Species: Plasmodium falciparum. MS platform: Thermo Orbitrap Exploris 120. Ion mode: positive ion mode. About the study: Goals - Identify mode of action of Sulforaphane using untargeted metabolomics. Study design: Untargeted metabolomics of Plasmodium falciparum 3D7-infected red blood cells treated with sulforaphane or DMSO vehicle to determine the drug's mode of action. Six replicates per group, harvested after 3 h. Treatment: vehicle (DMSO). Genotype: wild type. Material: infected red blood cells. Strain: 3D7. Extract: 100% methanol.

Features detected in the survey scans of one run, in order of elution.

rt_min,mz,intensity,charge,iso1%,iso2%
18.31,453.407,5.7e5,-,-,-
18.31,770.569,3.5e5,-,-,-
18.33,340.245,6.5e5,-,-,-
18.33,454.364,6.4e5,-,-,-
18.33,227.186,4.0e5,-,-,-
18.33,283.819,3.2e5,-,-,-
18.33,780.590,3.2e5,-,-,-
18.33,77.944,2.9e5,-,-,-
18.34,132.102,5.2e5,-,-,-
18.34,412.305,3.0e5,-,-,-
18.34,467.324,2.5e5,-,-,-
18.36,194.886,6.6e5,-,-,-
18.36,340.246,5.2e5,-,-,-
18.37,415.777,1.3e6,-,-,-
18.37,679.542,1.1e6,-,-,-
18.37,689.434,3.0e5,-,-,-
18.37,281.821,2.7e5,-,-,-
18.37,210.899,2.3e5,-,-,-
18.39,413.778,1.9e6,-,-,-
18.39,209.165,1.4e6,-,-,-
18.39,411.780,1.1e6,-,-,-
18.39,453.388,7.6e5,-,-,-
18.39,811.669,7.3e5,-,-,-
18.39,145.097,5.4e5,-,-,-
18.39,504.710,5.3e5,-,-,-
18.39,340.273,4.8e5,-,-,-
18.39,500.713,2.7e5,-,-,-
18.39,238.915,2.5e5,-,-,-
18.39,111.055,2.4e5,-,-,-
18.40,502.711,5.7e5,-,-,-
18.40,342.265,3.2e5,-,-,-
18.40,192.138,2.7e5,-,-,-
18.40,799.670,2.5e5,-,-,-
18.40,147.984,2.3e5,-,-,-
18.42,475.873,4.5e5,-,-,-
18.42,76.076,2.5e5,-,-,-
18.42,506.707,2.4e5,-,-,-
18.45,787.605,1.1e6,-,-,-
18.47,81.045,2.2e6,-,-,-
18.47,774.601,8.5e5,1,51,-
18.47,84.510,4.8e5,-,-,-
18.47,759.574,4.3e5,-,-,-
18.47,231.124,3.6e5,-,-,-
18.47,90.634,3.2e5,-,-,-
18.47,812.672,3.1e5,-,-,-
18.47,103.956,2.6e5,-,-,-
18.47,759.638,2.5e5,-,-,-
18.48,373.233,1.8e6,1,22,-
18.48,88.076,1.3e6,-,-,-
18.48,222.112,7.5e5,-,-,-
18.48,192.888,7.2e5,-,-,-
18.48,784.585,5.4e5,-,-,-
18.48,462.349,2.9e5,-,-,-
18.48,679.451,2.3e5,-,-,-
18.50,810.601,4.4e5,1,59,-
18.50,168.069,2.9e5,-,-,-
18.50,836.616,2.5e5,1,38,-
18.50,186.124,2.3e5,-,-,-
18.51,787.669,2.4e6,1,52,14
18.51,786.601,2.3e6,-,-,-
18.51,758.570,8.8e5,-,-,-
18.51,166.089,6.2e5,-,-,-
18.51,87.625,4.3e5,-,-,-
18.51,812.616,3.5e5,-,-,-
18.51,238.099,3.1e5,-,-,-
18.51,90.410,2.7e5,-,-,-
18.51,278.211,2.7e5,-,-,-
18.53,802.688,4.5e5,-,-,-
18.54,106.086,4.2e5,-,-,-
18.54,640.588,3.1e5,-,-,-
18.54,636.556,2.4e5,-,-,-
18.57,971.673,2.4e5,-,-,-
18.57,349.265,2.2e5,-,-,-
18.59,790.626,1.3e6,-,-,-
18.59,194.084,3.4e5,-,-,-
18.59,827.700,2.4e5,-,-,-
18.62,225.196,2.0e6,1,15,-
18.62,227.168,6.0e5,-,-,-
18.62,638.573,4.0e5,1,46,-
18.62,90.634,3.7e5,-,-,-
18.62,776.615,2.2e5,-,-,-
18.63,791.635,3.9e5,-,-,-
18.65,122.081,2.2e5,-,-,-
18.66,162.149,2.0e6,1,10,-
18.66,612.557,2.8e5,-,-,-
18.68,817.707,1.4e6,1,24,-
18.68,801.685,7.4e5,-,-,-
18.68,614.181,2.6e5,-,-,-
18.69,842.719,3.9e5,-,-,-
18.69,340.273,2.5e5,-,-,-
18.71,89.071,6.7e5,-,-,-
18.71,648.629,3.1e5,1,51,-
18.72,112.087,1.7e6,1,6,-
18.72,95.060,1.3e6,-,-,-
18.80,72.044,2.2e5,-,-,-
18.89,90.634,4.0e5,-,-,-
18.91,829.716,3.7e5,-,-,-
18.96,841.716,6.0e5,-,-,-
18.97,340.272,3.0e5,-,-,-
18.99,88.076,1.2e6,-,-,-
18.99,100.112,8.2e5,-,-,-
18.99,104.071,6.9e5,-,-,-
18.99,227.169,4.3e5,-,-,-
19.00,112.087,1.1e6,-,-,-
19.02,151.032,1.2e6,1,8,-
19.08,90.634,3.9e5,-,-,-
19.08,340.274,3.0e5,-,-,-
19.09,146.980,2.1e6,-,-,-
19.12,340.246,3.2e5,-,-,-
19.14,194.085,2.4e5,-,-,-
19.15,90.634,3.6e5,-,-,-
19.31,146.980,1.6e6,-,-,-
19.31,340.273,3.5e5,-,-,-
19.38,340.273,3.3e5,2,44,-
19.38,650.645,2.9e5,-,-,-
19.46,227.168,3.9e5,-,-,-
19.46,340.245,3.9e5,2,44,-
19.47,453.376,2.5e5,-,-,-
19.54,100.112,6.8e5,-,-,-
19.55,74.096,7.9e5,-,-,-
19.60,88.076,1.2e6,-,-,-
19.63,340.273,3.9e5,2,36,-
19.73,227.169,3.4e5,-,-,-
19.76,453.309,2.7e5,-,-,-
19.90,227.677,1.6e6,-,-,-
19.90,90.091,1.5e6,-,-,-
19.90,88.076,1.1e6,-,-,-
19.90,74.096,8.3e5,-,-,-
19.90,209.165,5.9e5,1,12,-
19.90,227.168,4.2e5,-,-,-
19.92,104.107,5.5e5,-,-,-
19.92,86.096,4.7e5,-,-,-
19.92,340.246,4.3e5,-,-,-
19.92,168.069,4.3e5,-,-,-
19.93,227.185,2.3e5,-,-,-
19.95,90.634,2.3e5,-,-,-
19.99,340.272,3.9e5,2,37,-
20.09,90.091,1.5e6,-,-,-
20.12,75.613,1.3e6,-,-,-
20.12,227.168,4.1e5,-,-,-
20.22,340.248,3.6e5,-,-,-
20.22,227.168,3.5e5,-,-,-
20.25,104.107,3.0e5,-,-,-
20.29,227.677,1.6e6,-,-,-
20.30,75.613,1.2e6,-,-,-
20.35,90.091,1.4e6,-,-,-
20.39,88.076,1.1e6,-,-,-
20.41,75.613,1.3e6,-,-,-
20.41,166.089,2.9e5,-,-,-
20.47,162.149,2.1e6,-,-,-
20.47,88.076,1.0e6,-,-,-
20.64,227.168,3.9e5,-,-,-
20.67,340.273,4.6e5,-,-,-
20.68,679.550,5.6e5,1,44,-
20.68,454.368,2.3e5,-,-,-
20.70,88.076,1.0e6,-,-,-
20.74,162.149,2.1e6,-,-,-
20.82,90.091,1.6e6,-,-,-
20.82,75.613,1.3e6,-,-,-
20.82,227.168,4.5e5,-,-,-
